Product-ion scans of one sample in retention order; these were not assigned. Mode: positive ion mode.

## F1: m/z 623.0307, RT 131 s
> 20 %:
269.932, 278.860, 333.945, 455.985, 457.985, 475.992, 477.991, 540.004, 541.011, 623.031
≤ 20 %:
145.047, 227.938, 270.986, 272.934, 289.960, 393.965, 414.992, 436.900, 438.467, 486.759, 517.991, 558.019

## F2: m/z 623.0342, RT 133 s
> 20 %:
268.934, 289.944, 296.871, 456.985, 478.008, 540.002, 558.013, 623.025
≤ 20 %:
125.990, 175.045, 182.974, 245.083, 245.932, 248.999, 311.904, 333.941, 337.965, 384.892, 422.838, 440.194, 475.998, 553.640

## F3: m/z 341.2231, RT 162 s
> 20 %:
110.075, 111.080, 280.168
≤ 20 %:
93.053, 113.073, 120.081, 165.140, 175.147, 183.153, 191.118, 210.124, 212.148, 218.138, 225.143, 229.153, 236.174, 243.145, 259.804, 274.216, 284.188, 297.199, 333.212

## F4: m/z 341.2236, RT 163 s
> 20 %:
110.075, 111.079, 280.169
≤ 20 %:
84.084, 93.048, 113.074, 120.084, 129.107, 133.104, 183.149, 185.128, 185.141, 186.134, 192.124, 236.182, 253.167, 276.167, 281.169, 284.201, 297.190, 315.200, 333.212

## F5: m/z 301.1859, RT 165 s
> 20 %:
84.084, 129.105, 213.089, 240.135, 272.141
≤ 20 %:
86.100, 112.088, 115.092, 152.084, 152.143, 165.080, 167.114, 183.123, 195.075, 200.150, 201.154, 210.106, 214.091, 214.187, 255.108, 286.144, 289.163

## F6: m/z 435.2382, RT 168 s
> 20 %:
136.078, 145.100, 166.088, 168.062, 173.092, 203.064, 203.103, 204.105, 231.096, 244.167, 285.179, 358.207
≤ 20 %:
104.060, 159.081, 185.091, 201.090, 226.081, 229.155, 243.132, 313.183, 398.204, 435.234

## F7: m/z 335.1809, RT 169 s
> 20 %:
84.086, 110.074, 136.078, 188.074, 209.101, 235.118, 239.113, 263.114, 281.124, 320.136
≤ 20 %:
95.066, 120.067, 124.091, 129.104, 137.081, 223.167, 226.131, 237.108, 240.116, 264.098, 282.124, 322.149

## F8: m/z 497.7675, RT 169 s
> 20 %:
129.105, 157.064, 185.098, 203.101, 222.128, 229.157, 230.116, 240.131, 264.095, 268.134, 295.124, 313.189, 344.667, 351.173, 369.175, 390.199, 419.195, 454.277, 456.287, 474.784, 489.247, 497.771

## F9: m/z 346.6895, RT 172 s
> 20 %:
86.100, 110.076, 136.078, 155.085, 187.106, 201.125, 261.124, 303.144
≤ 20 %:
84.085, 118.090, 120.086, 129.107, 174.054, 201.145, 202.127, 219.133, 233.129, 240.141, 256.125, 258.157, 304.142, 333.105

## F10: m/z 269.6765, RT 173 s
> 20 %:
110.074, 112.090
≤ 20 %:
83.064, 84.082, 86.102, 93.048, 115.090, 120.085, 123.051, 129.105, 136.078, 138.069, 140.085, 154.177, 155.098, 163.044, 167.067, 175.118, 184.152, 193.134, 225.172, 242.197

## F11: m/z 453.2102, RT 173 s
> 20 %:
120.083, 129.103, 136.079, 173.129, 177.104, 205.095, 235.103, 253.122
≤ 20 %:
110.077, 171.078, 187.070, 187.149, 201.123, 209.102, 213.088, 217.078, 219.118, 249.158, 272.172, 316.127, 326.152, 366.181

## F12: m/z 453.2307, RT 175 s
> 20 %:
136.077
≤ 20 %:
86.104, 120.085, 127.095, 129.103, 137.082, 147.114, 166.130, 173.089, 173.131, 177.105, 178.137, 182.083, 186.129, 187.071, 193.096, 201.125, 226.116, 238.082, 253.127, 277.120, 359.203

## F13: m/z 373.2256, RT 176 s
> 20 %:
86.101, 129.105, 201.124
≤ 20 %:
84.085, 88.044, 110.074, 120.083, 132.106, 156.099, 158.092, 158.120, 171.114, 173.133, 183.113, 185.058, 185.089, 197.131, 222.132, 240.135, 258.147, 260.199, 313.160

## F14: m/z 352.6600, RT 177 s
> 20 %:
84.085, 106.071, 110.075, 120.083, 129.106, 136.081, 137.083, 165.056, 182.087, 202.109, 258.102, 275.127, 314.135
≤ 20 %:
84.048, 121.089, 124.068, 138.068, 160.041, 186.128, 235.116, 268.136, 340.155

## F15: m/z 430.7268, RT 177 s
> 20 %:
129.105, 173.131, 201.124, 215.140, 229.154
≤ 20 %:
86.100, 110.073, 120.082, 136.079, 141.102, 157.133, 177.103, 187.107, 187.143, 229.121, 240.141, 243.140, 268.134, 300.146, 342.124, 400.199, 414.214

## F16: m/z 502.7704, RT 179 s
> 20 %:
86.100, 101.074, 102.060, 136.077, 157.137, 173.093, 185.128, 189.127, 215.143, 229.153, 243.133, 280.166, 290.170, 299.169, 313.185, 317.189, 344.193, 384.225, 399.711, 400.205, 457.202, 474.232

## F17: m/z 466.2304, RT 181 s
> 20 %:
102.059, 104.058, 110.074, 112.095, 120.083, 129.103, 130.051, 136.079, 159.096, 166.091, 173.130, 201.123, 202.086, 203.088, 215.138, 235.114, 263.139, 265.155, 281.147, 331.139, 360.133, 454.236

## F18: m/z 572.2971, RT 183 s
> 20 %:
120.086, 203.102, 217.081, 229.159, 231.096, 240.128, 244.089, 258.103, 313.185, 373.175, 416.196, 442.236, 456.209, 456.708, 464.723, 465.224, 472.762, 490.286, 507.267, 507.766, 563.803, 570.375

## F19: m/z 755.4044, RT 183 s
> 20 %:
230.115, 314.144, 343.198, 413.216, 414.215, 427.233, 438.234, 498.303, 509.271, 515.263, 526.296, 527.302, 755.397
≤ 20 %:
200.102, 214.114, 325.148, 327.204, 342.173, 344.203, 398.232, 415.263, 498.221

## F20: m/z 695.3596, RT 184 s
> 20 %:
692.342, 695.355
≤ 20 %:
201.089, 203.107, 214.093, 215.137, 243.158, 419.183, 435.196, 437.193, 480.202, 481.208, 483.218, 485.759, 498.212, 543.261, 563.254, 573.823, 588.314, 679.306, 690.383, 693.363

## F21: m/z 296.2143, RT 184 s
> 20 %:
84.086, 98.099, 116.074, 120.083, 129.104, 158.119, 159.125, 179.144, 198.186, 238.174, 296.216
≤ 20 %:
88.079, 105.074, 107.089, 123.120, 133.103, 136.078, 141.056, 151.114, 156.139, 159.090, 208.143

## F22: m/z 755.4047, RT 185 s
> 20 %:
230.115, 327.201, 343.200, 385.216, 398.243, 413.218, 415.263, 438.232, 498.299, 515.249, 526.298, 527.303, 755.400
≤ 20 %:
187.111, 200.105, 299.171, 315.147, 326.156, 396.187, 439.228, 509.272, 510.283

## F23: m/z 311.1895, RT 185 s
> 20 %:
86.099, 110.077, 120.082, 129.105, 157.135, 162.104, 166.061, 181.112, 201.118, 207.126, 209.100, 235.120
≤ 20 %:
98.032, 130.067, 136.081, 156.102, 166.089, 190.089, 193.136, 219.086, 227.125, 236.118

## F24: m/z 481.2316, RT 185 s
> 20 %:
129.104, 136.079, 186.089, 201.124
≤ 20 %:
85.087, 102.062, 110.077, 120.082, 158.094, 173.131, 183.119, 207.081, 217.093, 217.114, 229.120, 233.125, 234.122, 237.125, 239.110, 262.068, 329.190, 456.294

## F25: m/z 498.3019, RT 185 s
> 20 %:
110.075, 129.104, 136.079, 268.138, 286.150, 399.236, 498.306
≤ 20 %:
112.089, 120.085, 185.164, 187.106, 201.121, 223.156, 225.171, 226.115, 240.146, 251.115, 271.180, 279.139, 354.998, 364.205, 414.228

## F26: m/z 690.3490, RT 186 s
> 20 %:
251.103, 268.135, 435.191, 436.193, 506.225, 690.341
≤ 20 %:
86.100, 185.096, 185.127, 201.128, 215.145, 244.095, 256.129, 256.163, 286.141, 304.151, 310.172, 338.141, 387.218, 399.167, 417.180, 508.232

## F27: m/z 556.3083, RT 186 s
> 20 %:
136.080, 173.129, 214.121, 230.114, 253.116, 354.167
≤ 20 %:
84.085, 86.100, 115.091, 147.114, 155.084, 173.085, 182.084, 186.127, 201.125, 203.122, 215.122, 226.121, 227.110, 229.117, 231.119, 272.125

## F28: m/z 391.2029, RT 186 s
> 20 %:
116.076, 120.082, 127.088, 129.105, 132.104, 143.122, 173.131, 175.091, 187.107, 201.124, 203.087, 229.155, 230.159, 233.125, 279.137
≤ 20 %:
106.051, 171.112, 229.122, 231.127, 241.079, 257.161, 260.104

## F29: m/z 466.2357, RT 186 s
> 20 %:
110.073, 112.089, 115.088, 120.083, 129.105, 130.069, 136.079, 159.096, 162.103, 174.090, 207.109, 215.140, 227.111, 235.120, 253.167, 254.158, 259.092, 267.111, 298.144, 350.158, 356.144, 454.240

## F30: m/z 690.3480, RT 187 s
> 20 %:
251.105, 435.188, 436.194, 506.224
≤ 20 %:
129.103, 157.100, 157.138, 169.097, 185.098, 185.128, 189.088, 203.109, 216.109, 252.108, 256.165, 268.131, 286.140, 338.145, 399.171, 417.178, 541.289, 690.349

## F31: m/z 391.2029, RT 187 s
> 20 %:
127.088, 136.079, 143.119, 175.091, 189.125, 203.083, 229.155
≤ 20 %:
110.074, 120.072, 129.106, 130.102, 132.105, 149.027, 173.133, 176.095, 183.111, 183.150, 189.072, 201.125, 215.138, 230.161, 269.134

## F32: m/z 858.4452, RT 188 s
> 20 %:
741.038, 858.444
≤ 20 %:
203.137, 292.102, 299.167, 313.194, 356.172, 430.256, 432.212, 525.779, 674.368, 695.784, 719.181, 741.345, 761.885, 847.412, 849.272, 854.626, 855.309, 855.382, 856.318, 856.434

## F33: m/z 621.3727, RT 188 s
> 20 %:
166.063, 215.140, 235.121, 340.197, 341.198, 350.181, 419.236, 437.248, 438.251, 539.989, 621.377
≤ 20 %:
129.102, 171.113, 208.129, 217.082, 219.078, 229.155, 230.119, 236.120, 240.134, 306.153, 462.275

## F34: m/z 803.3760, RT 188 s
> 20 %:
215.142, 231.169, 329.180, 337.181, 415.256, 442.224, 472.279, 555.207, 559.310, 640.296, 668.288, 669.296, 686.291, 803.383
≤ 20 %:
155.083, 311.142, 339.131, 416.267, 521.231, 560.312, 573.221, 801.429

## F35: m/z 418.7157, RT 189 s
> 20 %:
187.145
≤ 20 %:
86.099, 120.085, 127.053, 129.105, 136.079, 142.126, 143.119, 155.047, 166.086, 172.073, 188.147, 201.124, 215.139, 229.119, 251.123, 269.122, 301.116, 305.163, 322.188, 348.126, 368.195

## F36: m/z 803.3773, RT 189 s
> 20 %:
415.252, 416.254, 472.267, 573.212, 640.288, 650.273, 668.287, 686.301, 687.301, 801.380, 803.377
≤ 20 %:
167.085, 186.092, 311.135, 424.219, 442.227, 487.180, 537.200, 555.197, 556.199, 669.286, 786.385

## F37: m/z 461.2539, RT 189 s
> 20 %:
86.099, 120.085, 129.104, 132.104, 136.078, 143.122, 187.109, 187.144, 200.141, 201.125, 215.139, 217.081, 229.117, 231.096, 233.149, 243.134, 260.099, 312.155, 443.248, 458.306, 459.306
≤ 20 %:
241.085

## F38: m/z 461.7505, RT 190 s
> 20 %:
86.100, 129.104, 136.078, 156.076, 182.081, 183.117, 187.112, 187.142, 201.126, 213.162, 215.140, 217.081, 219.140, 229.121, 233.144, 243.135, 314.674, 330.161, 357.219, 371.216, 459.308, 461.750

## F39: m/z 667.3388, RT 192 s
> 20 %:
230.114, 297.156
≤ 20 %:
86.100, 110.075, 133.063, 133.111, 136.074, 215.157, 226.115, 231.113, 243.130, 261.146, 312.138, 319.145, 325.150, 326.154, 343.201, 369.184, 438.237, 485.232, 661.980, 665.348

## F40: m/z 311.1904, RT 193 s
> 20 %:
86.100, 110.074, 157.136, 162.103, 166.063, 181.109, 207.126, 209.104, 235.120
≤ 20 %:
83.065, 93.048, 95.065, 111.076, 129.104, 136.079, 138.068, 163.104, 208.125, 227.114, 236.124, 306.153

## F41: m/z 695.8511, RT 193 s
> 20 %:
215.136, 229.155, 244.095, 357.177, 437.181, 438.235, 441.278, 471.253, 481.214, 514.264, 515.273, 574.305, 613.330, 614.345, 674.343, 674.854, 687.347, 692.360, 693.346, 693.878, 694.344, 695.850

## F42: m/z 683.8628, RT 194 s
> 20 %:
683.862
≤ 20 %:
215.136, 229.151, 231.114, 233.150, 244.096, 279.103, 387.221, 409.170, 415.228, 458.237, 466.199, 483.219, 514.228, 522.191, 618.306, 619.317, 641.345, 674.365, 681.334, 682.280, 682.325

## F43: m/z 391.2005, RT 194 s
> 20 %:
127.089, 136.078, 229.154
≤ 20 %:
86.100, 91.057, 104.057, 110.075, 119.052, 120.083, 128.092, 129.105, 130.069, 137.082, 143.120, 147.046, 175.093, 183.154, 189.125, 199.052, 203.087, 216.098, 230.155

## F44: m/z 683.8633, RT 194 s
> 20 %:
683.862
≤ 20 %:
132.104, 215.143, 229.151, 230.117, 369.158, 387.217, 423.197, 442.263, 470.296, 472.241, 483.223, 553.296, 618.816, 623.810, 674.372, 675.387, 677.001, 680.839, 681.352, 682.266, 682.319

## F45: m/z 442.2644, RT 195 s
> 20 %:
110.075, 120.084, 129.106, 136.078, 159.092, 187.108, 201.125, 215.138, 226.122, 229.154
≤ 20 %:
86.100, 115.091, 132.105, 142.091, 155.082, 167.093, 185.164, 200.143, 216.142, 235.109, 240.131, 275.135

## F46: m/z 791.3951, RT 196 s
> 20 %:
286.177, 435.188, 436.191, 791.391
≤ 20 %:
86.100, 129.106, 167.086, 173.095, 233.093, 244.134, 251.107, 286.138, 338.138, 357.214, 358.206, 417.174, 437.194, 506.230, 619.311, 624.321, 788.316, 789.398

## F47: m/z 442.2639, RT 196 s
> 20 %:
120.084, 201.123, 214.120, 215.139, 229.116, 229.153, 235.108
≤ 20 %:
129.104, 136.077, 159.095, 170.064, 200.138, 201.089, 215.105, 216.141, 231.170, 242.154, 243.134, 245.188, 275.126, 286.153, 324.148

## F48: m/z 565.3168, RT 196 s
> 20 %:
565.319
≤ 20 %:
120.088, 129.105, 132.101, 166.084, 182.083, 201.126, 215.135, 229.112, 229.159, 265.157, 277.110, 301.112, 302.135, 332.161, 449.185, 514.803, 547.264, 557.303, 562.314, 563.328, 563.795

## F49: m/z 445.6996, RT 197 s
> 20 %:
86.100, 110.074, 120.083, 129.105, 136.078, 159.093, 165.056, 173.128, 182.083, 187.110, 201.089, 201.124, 202.084, 215.104, 215.139, 231.171, 235.113, 243.133, 245.184, 269.159, 275.123, 324.142

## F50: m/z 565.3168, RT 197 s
> 20 %:
565.317
≤ 20 %:
86.101, 129.106, 132.103, 136.078, 159.092, 166.090, 183.119, 201.127, 215.139, 229.152, 242.155, 277.149, 283.145, 301.120, 449.250, 449.743, 486.258, 514.793, 534.815, 556.803, 563.327

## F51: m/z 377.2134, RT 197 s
> 20 %:
83.051, 102.059, 112.090, 115.088, 120.086, 129.104, 136.079, 158.120, 166.091, 186.152, 187.108, 197.128, 201.122, 210.161, 215.143, 216.146, 226.177, 263.141, 296.206, 312.130, 313.233, 314.230

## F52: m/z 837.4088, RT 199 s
> 20 %:
441.169, 515.240, 820.381, 837.407
≤ 20 %:
226.118, 284.096, 301.119, 323.170, 386.204, 424.150, 474.227, 573.293, 606.231, 623.279, 637.276, 638.270, 655.309, 672.327, 794.392, 794.420, 795.391, 821.383

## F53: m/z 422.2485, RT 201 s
> 20 %:
102.059, 129.104, 143.119, 173.093, 186.125, 283.140, 398.275, 413.252
≤ 20 %:
86.100, 120.082, 132.103, 136.077, 155.083, 171.113, 196.109, 201.085, 249.126, 267.184, 282.153, 285.191, 300.171, 395.235

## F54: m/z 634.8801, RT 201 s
> 20 %:
186.122, 201.124, 398.279, 632.312, 633.330, 634.879
≤ 20 %:
187.107, 197.132, 213.158, 230.121, 243.135, 263.155, 267.180, 280.132, 324.133, 389.124, 399.278, 408.184, 501.215, 575.347, 613.373, 631.331

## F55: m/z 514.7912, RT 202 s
> 20 %:
458.253, 514.794
≤ 20 %:
120.082, 129.104, 155.083, 159.093, 173.098, 197.138, 201.126, 215.141, 217.083, 229.118, 229.155, 286.178, 339.202, 385.238, 400.741, 411.179, 449.240, 458.754, 506.289, 506.781

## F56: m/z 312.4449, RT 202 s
> 20 %:
110.075, 112.089, 129.104, 156.078, 157.110, 159.079, 183.150, 225.169, 242.199, 270.193, 284.131
≤ 20 %:
84.086, 120.082, 136.075, 155.087, 187.072, 206.132, 211.149, 215.142, 249.132, 252.183, 300.154

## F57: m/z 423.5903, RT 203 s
> 20 %:
86.100, 102.059, 129.105, 186.125, 227.101, 267.182, 283.141, 285.192, 299.207, 398.274, 413.252
≤ 20 %:
84.084, 120.082, 136.079, 173.094, 196.111, 266.111, 281.197, 284.146, 300.163, 370.278, 396.224

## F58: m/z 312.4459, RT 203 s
> 20 %:
110.076, 112.089, 129.104, 156.079, 157.109, 183.151, 225.170, 231.125, 242.197, 270.194, 284.124
≤ 20 %:
86.103, 120.084, 127.091, 155.084, 158.110, 187.075, 197.129, 226.172, 256.133, 269.209, 300.161

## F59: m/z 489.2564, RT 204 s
> 20 %:
86.099, 101.078, 129.106, 133.062, 166.088, 173.130, 201.126, 203.107, 215.138, 216.138, 217.084, 228.133, 229.119, 229.152, 240.137, 243.138, 244.095, 245.077, 258.145, 260.161, 357.179, 358.164

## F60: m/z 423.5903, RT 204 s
> 20 %:
102.057, 120.083, 129.105, 159.093, 169.103, 186.123, 199.112, 227.104, 283.135, 285.192, 299.207, 300.163, 324.189, 370.277, 398.276, 413.251
≤ 20 %:
166.085, 237.125, 267.180, 281.196, 382.244, 396.216

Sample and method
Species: Homo sapiens
Mass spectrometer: maXis
Sample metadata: method: Bruker maXis Impact II, C18 reversed-phase LC-MS/MS; extract: ethyl acetate and methanol; material: sputum; clinical group: cystic fibrosis
Data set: Longitudinal CF Sputum Samples
Tags: Cystic Fibrosis
